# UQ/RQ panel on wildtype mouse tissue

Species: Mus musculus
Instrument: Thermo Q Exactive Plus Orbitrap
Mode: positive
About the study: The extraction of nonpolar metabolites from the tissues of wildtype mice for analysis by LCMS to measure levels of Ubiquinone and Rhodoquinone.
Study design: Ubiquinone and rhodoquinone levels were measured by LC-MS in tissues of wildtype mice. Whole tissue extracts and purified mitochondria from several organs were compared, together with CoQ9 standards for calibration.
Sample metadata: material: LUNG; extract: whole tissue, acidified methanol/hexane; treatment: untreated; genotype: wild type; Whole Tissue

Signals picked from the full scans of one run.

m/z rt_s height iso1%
837.576 499 3.8e4 -
842.686 499 3.4e4 -
635.419 499 3.3e4 -
995.683 499 2.8e4 -
833.571 499 2.6e4 -
755.553 499 2.4e4 -
751.499 499 2.4e4 -
851.581 499 2.3e4 -
954.721 500 2.7e4 -
818.609 500 2.7e4 -
968.675 500 2.6e4 -
969.741 500 2.3e4 -
952.688 500 2.5e4 -
841.661 500 4.0e4 -
902.693 500 3.2e4 -
633.446 500 2.4e4 -
810.546 500 2.3e4 -
639.352 500 4.2e4 -
954.736 500 2.6e4 -
930.698 501 2.4e4 -
916.703 501 2.8e4 -
993.679 501 2.5e4 -
733.557 501 2.4e4 -
782.563 501 2.5e4 -
967.642 501 3.6e4 -
967.655 502 5.4e4 47
731.542 502 4.3e4 -
792.544 502 4.2e4 -
827.602 502 3.6e4 -
777.575 502 2.9e4 -
705.503 502 2.6e4 -
721.488 502 2.6e4 -
737.479 502 2.4e4 -
825.574 502 2.3e4 -
802.606 502 3.5e4 -
970.723 502 2.3e4 -
679.469 502 4.6e4 -
658.516 502 2.5e4 -
811.588 502 3.6e4 -
635.415 502 3.6e4 38
645.447 502 3.0e4 -
889.661 503 6.1e4 -
949.666 503 5.3e4 73
926.743 503 5.2e4 -
839.665 503 4.5e4 -
923.632 503 4.4e4 -
944.718 503 4.1e4 -
906.653 503 4.1e4 -
701.397 503 4.0e4 -
843.681 503 3.6e4 -
757.570 503 3.6e4 -
947.736 503 3.5e4 -
748.533 503 3.3e4 -
955.731 503 3.2e4 -
796.636 503 3.1e4 -
782.575 503 3.0e4 -
786.599 503 2.9e4 -
888.734 503 2.8e4 -
830.644 503 2.8e4 -
862.629 503 2.8e4 -
973.722 503 2.7e4 -
602.600 503 2.6e4 -
823.569 503 2.6e4 -
733.549 503 2.5e4 -
657.506 503 2.5e4 -
825.592 503 2.3e4 -
964.725 503 2.3e4 -
755.562 503 2.4e4 -
968.656 503 2.4e4 -
965.731 503 2.4e4 -
837.573 503 3.9e4 -
906.661 503 3.8e4 -
629.618 503 3.6e4 -
796.627 503 3.4e4 -
807.557 503 3.3e4 -
963.729 503 3.3e4 -
800.571 503 3.2e4 -
797.528 503 2.7e4 -
831.627 503 2.3e4 -
648.473 503 2.6e4 -
709.509 504 5.0e4 -
778.565 504 2.5e4 -
846.623 504 3.3e4 -
766.523 504 2.9e4 -
951.688 504 5.7e4 -
900.770 504 4.1e4 -
770.627 504 3.1e4 -
639.336 504 4.8e4 -
675.499 504 3.2e4 -
783.582 504 2.7e4 -
709.514 504 4.2e4 -
671.465 504 2.8e4 -
810.549 504 2.3e4 -
723.504 505 2.4e4 57
839.654 505 4.2e4 -
811.583 505 2.9e4 -
837.575 505 4.6e4 -
731.536 505 3.9e4 -
800.564 505 3.3e4 -
818.611 505 3.0e4 -
968.644 505 2.9e4 -
766.527 505 2.7e4 -
903.597 505 2.7e4 -
812.633 505 2.6e4 -
723.491 505 2.5e4 -
796.639 505 2.4e4 -
825.586 505 2.4e4 -
658.508 505 2.4e4 -
967.656 506 4.0e4 -
777.577 506 2.4e4 -
949.666 506 4.9e4 74
673.487 506 3.6e4 -
616.625 506 3.0e4 -
788.598 506 2.7e4 -
877.575 506 2.5e4 -
733.559 506 2.4e4 -
888.767 506 2.3e4 -
930.691 506 2.3e4 -
880.599 506 4.6e4 -
952.691 506 3.9e4 -
872.741 506 3.8e4 -
947.729 506 3.8e4 -
786.600 506 3.3e4 -
783.569 506 2.8e4 -
890.640 506 2.7e4 -
798.672 506 2.4e4 -
647.473 506 5.2e4 53
785.583 506 4.2e4 -
629.608 506 4.2e4 -
803.607 506 3.6e4 -
758.588 506 3.1e4 -
957.706 506 3.0e4 -
862.493 506 2.6e4 -
838.625 506 2.6e4 -
972.744 506 2.6e4 -
977.696 506 2.5e4 -
737.487 506 2.3e4 -
930.709 506 2.7e4 -
954.729 506 2.5e4 -
777.569 506 2.4e4 -
675.497 506 2.4e4 -
743.435 507 2.3e4 -
841.664 507 4.5e4 -
621.431 507 5.6e4 -
839.667 507 3.7e4 -
815.640 507 2.9e4 -
862.629 507 2.6e4 -
973.736 507 2.3e4 58
929.699 507 5.5e4 -
967.646 507 4.7e4 -
731.543 507 4.3e4 -
901.691 507 3.5e4 -
797.621 507 3.4e4 -
969.720 507 3.4e4 -
902.687 507 3.4e4 -
829.625 507 3.4e4 -
616.626 507 3.3e4 -
963.731 507 3.3e4 -
888.744 507 3.3e4 -
800.567 507 3.1e4 -
675.504 507 2.9e4 -
637.395 507 2.7e4 -
645.448 507 2.7e4 55
831.642 507 2.6e4 -
753.498 507 2.6e4 -
825.598 507 2.5e4 -
804.597 507 2.5e4 -
959.720 507 2.4e4 -
890.639 507 2.4e4 -
602.599 507 2.4e4 -
649.439 508 4.8e4 -
926.707 508 4.4e4 -
639.351 508 4.3e4 -
950.659 508 3.4e4 -
785.584 508 2.9e4 -
783.584 508 2.7e4 -
815.524 508 2.3e4 -
609.360 508 2.3e4 -
755.553 508 2.3e4 -
647.462 508 4.2e4 -
675.489 508 2.5e4 -
600.470 508 2.6e4 -
751.503 508 2.3e4 -
786.595 508 2.4e4 -
924.747 509 4.7e4 -
797.547 509 2.9e4 -
902.681 509 2.9e4 -
814.650 509 5.0e4 -
952.697 509 3.5e4 -
782.575 509 3.2e4 -
777.575 509 3.0e4 -
890.653 509 2.6e4 -
749.532 509 2.3e4 -
903.622 509 2.3e4 -
621.429 509 5.1e4 -
731.533 509 3.6e4 -
766.524 509 2.8e4 -
851.570 509 2.4e4 -
837.582 509 3.5e4 -
949.675 510 5.0e4 -
